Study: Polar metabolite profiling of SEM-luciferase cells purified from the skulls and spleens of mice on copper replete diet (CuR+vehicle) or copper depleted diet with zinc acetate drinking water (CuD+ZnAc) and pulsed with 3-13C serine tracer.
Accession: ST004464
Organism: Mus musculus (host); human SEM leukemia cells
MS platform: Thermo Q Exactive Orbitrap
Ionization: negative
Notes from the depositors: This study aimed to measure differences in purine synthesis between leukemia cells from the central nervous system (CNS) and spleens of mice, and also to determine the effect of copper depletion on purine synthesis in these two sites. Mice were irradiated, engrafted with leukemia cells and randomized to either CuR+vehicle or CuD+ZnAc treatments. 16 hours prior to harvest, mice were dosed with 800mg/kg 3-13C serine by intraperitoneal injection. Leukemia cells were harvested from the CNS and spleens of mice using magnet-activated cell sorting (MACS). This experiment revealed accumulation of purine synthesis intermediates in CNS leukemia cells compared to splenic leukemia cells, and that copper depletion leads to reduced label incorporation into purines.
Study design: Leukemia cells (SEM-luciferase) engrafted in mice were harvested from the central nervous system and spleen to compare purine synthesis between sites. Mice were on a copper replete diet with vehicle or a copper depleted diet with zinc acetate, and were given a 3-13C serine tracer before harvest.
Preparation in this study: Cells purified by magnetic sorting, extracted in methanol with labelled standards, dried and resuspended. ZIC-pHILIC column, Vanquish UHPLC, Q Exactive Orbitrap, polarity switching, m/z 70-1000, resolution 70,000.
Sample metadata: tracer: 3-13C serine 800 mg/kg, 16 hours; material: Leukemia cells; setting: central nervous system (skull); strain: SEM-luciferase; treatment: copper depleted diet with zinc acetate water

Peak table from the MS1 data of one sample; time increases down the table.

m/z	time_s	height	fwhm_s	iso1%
129.026	561	4.2e5	13	-
191.091	561	3.6e5	13	-
637.060	561	3.5e5	5	-
330.949	561	3.5e5	20	-
240.916	561	3.3e5	11	-
129.059	561	3.2e5	14	-
144.002	561	2.4e5	16	-
466.003	562	3.4e6	16	28
447.992	562	2.8e6	17	35
365.054	562	2.1e6	14	-
73.030	562	2.0e6	21	-
278.948	562	1.9e6	20	28
217.016	562	1.5e6	11	-
140.036	562	1.0e6	25	-
236.998	562	6.7e5	31	-
875.029	562	6.6e5	11	-
223.492	562	6.2e5	11	-
201.017	562	4.5e5	16	-
196.062	562	4.3e5	14	-
602.056	562	4.2e5	9	-
944.142	562	2.7e5	6	-
425.004	563	3.7e6	13	-
258.039	563	2.5e6	13	-
130.999	563	1.9e6	25	-
538.084	563	1.5e6	11	-
343.029	563	1.2e6	17	-
129.015	563	1.1e6	7	-
599.021	563	9.3e5	9	-
527.034	563	8.3e5	8	43
596.030	563	8.3e5	13	-
361.040	563	7.8e5	20	-
212.508	563	7.8e5	15	-
86.001	563	7.4e5	22	-
789.145	563	5.1e5	11	-
299.039	563	4.9e5	20	-
773.089	563	4.7e5	9	-
364.058	563	4.6e5	15	-
227.202	563	4.2e5	82	-
421.074	563	3.8e5	10	-
225.041	563	3.5e5	40	-
71.014	565	3.8e6	25	-
361.019	565	3.4e6	10	-
640.021	565	1.9e6	11	31
129.039	565	1.7e6	71	-
628.059	565	1.2e6	13	-
494.048	565	1.1e6	13	-
566.115	565	1.1e6	20	-
129.023	565	9.6e5	15	-
584.125	565	8.7e5	17	-
820.087	565	8.1e5	11	39
158.925	565	6.6e5	17	-
502.981	565	5.6e5	8	-
556.095	565	5.6e5	10	-
617.032	565	5.6e5	9	-
517.213	565	4.8e5	11	-
461.025	565	3.7e5	10	-
288.918	565	3.7e5	23	-
406.994	565	3.4e5	10	-
174.963	565	2.9e5	21	-
254.035	565	2.6e5	11	-
156.996	565	2.5e5	10	-
265.148	565	2.3e5	10	-
152.981	566	2.5e6	22	-
423.041	566	1.9e6	17	-
273.038	566	1.6e6	16	-
379.030	566	1.1e6	10	-
658.031	566	9.0e5	11	-
441.051	566	6.9e5	18	-
505.067	566	6.4e5	22	-
541.087	566	4.4e5	15	-
86.025	566	4.2e5	54	-
112.052	566	4.1e5	67	-
191.011	567	1.5e6	24	-
405.030	567	1.4e6	17	-
147.024	567	1.3e6	18	-
161.009	567	1.3e6	56	-
253.050	567	9.1e5	11	-
211.035	567	8.4e5	20	-
606.127	567	8.2e5	8	-
601.072	567	7.4e5	8	-
216.020	567	5.6e5	8	-
89.013	567	5.5e5	16	-
422.076	567	5.3e5	20	-
583.061	567	5.0e5	16	-
490.998	567	4.8e5	16	-
140.983	567	4.2e5	34	-
301.019	567	3.5e5	11	-
362.043	567	3.1e5	14	-
167.045	567	3.0e5	11	-
202.073	568	1.6e6	23	-
168.991	568	1.4e6	15	-
191.013	568	1.3e6	17	-
251.018	568	5.8e5	26	-
306.067	568	5.3e5	11	-
482.041	568	5.1e5	14	-
187.098	568	3.5e5	7	-
479.086	568	3.0e5	14	-
131.024	569	1.5e6	22	-
191.029	569	1.3e6	21	-
193.036	569	7.7e5	49	-
146.982	569	4.3e5	17	-
290.089	569	4.1e5	14	-
276.073	569	2.3e5	7	-
101.036	569	2.0e5	8	-
586.994	570	8.0e5	30	-
86.033	570	6.4e5	23	-
298.070	570	6.2e5	10	-
121.041	570	5.8e5	56	-
183.007	570	5.8e5	29	-
435.056	570	4.8e5	8	-
464.049	570	3.7e5	15	-
124.041	570	3.3e5	85	-
276.988	570	2.7e5	10	-
147.025	571	1.4e6	24	-
589.011	571	1.1e6	11	37
515.106	571	8.8e5	10	-
171.041	571	6.6e5	21	-
769.080	571	4.6e5	9	-
214.985	571	3.4e5	38	-
774.074	571	3.1e5	8	-
129.059	571	2.7e5	9	-
283.068	571	2.5e5	7	-
354.022	573	1.6e6	10	-
567.043	573	6.6e5	10	-
229.083	573	6.1e5	13	-
455.074	573	5.4e5	14	-
233.031	573	4.1e5	31	-
487.076	573	4.0e5	14	-
369.023	573	3.9e5	16	-
199.171	573	3.5e5	9	-
306.057	573	2.1e5	8	-
539.068	574	3.8e6	11	23
323.079	574	2.7e6	16	-
270.039	574	2.1e6	9	-
381.544	574	1.9e6	17	-
292.021	574	1.7e6	8	-
350.050	574	1.7e6	13	-
557.080	574	1.6e6	11	24
481.041	574	1.5e6	18	49
140.005	574	1.5e6	13	-
274.010	574	9.5e5	13	-
411.059	574	8.5e5	10	-
140.004	574	7.3e5	15	-
310.032	574	6.5e5	11	-
495.041	574	6.2e5	8	-
849.085	574	5.9e5	11	-
231.051	574	5.5e5	13	-
261.029	574	5.2e5	15	-
403.557	574	4.2e5	18	-
247.046	574	3.2e5	8	-
243.028	575	2.7e6	11	-
755.105	575	1.9e6	9	-
896.121	575	1.3e6	9	-
288.050	575	1.1e6	13	-
614.080	575	8.6e5	9	-
708.064	575	7.1e5	13	-
888.117	575	5.5e5	9	-
730.034	575	5.1e5	8	-
351.094	575	4.8e5	39	-
254.698	575	3.7e5	11	-
315.042	575	3.6e5	7	-
137.036	575	3.4e5	16	-
154.994	575	3.3e5	9	-
115.040	575	3.2e5	16	-
251.041	575	3.2e5	21	-
332.040	576	2.5e6	15	11
201.004	576	1.7e6	29	-
316.045	576	1.7e6	11	-
377.035	576	1.6e6	15	-
175.017	576	1.2e6	11	-
523.073	576	1.0e6	18	-
880.125	576	5.1e5	7	-
510.042	576	4.4e5	10	-
282.028	576	4.3e5	13	-
777.083	576	3.8e5	9	-
241.961	576	3.6e5	15	-
91.717	576	2.9e5	84	-
140.000	576	2.9e5	21	-
444.020	576	2.7e5	11	-
166.008	576	2.2e5	14	-
563.071	577	4.0e6	10	16
275.125	577	2.7e6	13	15
454.572	577	8.0e5	18	-
605.117	577	7.9e5	11	-
140.057	577	7.7e5	9	-
629.081	577	6.3e5	9	-
726.073	577	6.2e5	8	-
140.022	577	5.6e5	21	-
739.104	577	4.5e5	7	-
382.551	577	4.5e5	10	-
312.026	577	4.2e5	15	-
416.145	577	3.9e5	9	-
154.051	577	2.3e5	17	-
152.989	578	2.0e6	46	-
770.103	578	1.7e6	10	59
986.133	578	1.4e6	7	-
100.041	578	1.2e6	33	-
585.054	578	9.1e5	10	-
695.090	578	5.4e5	11	-
249.062	578	3.5e5	10	-
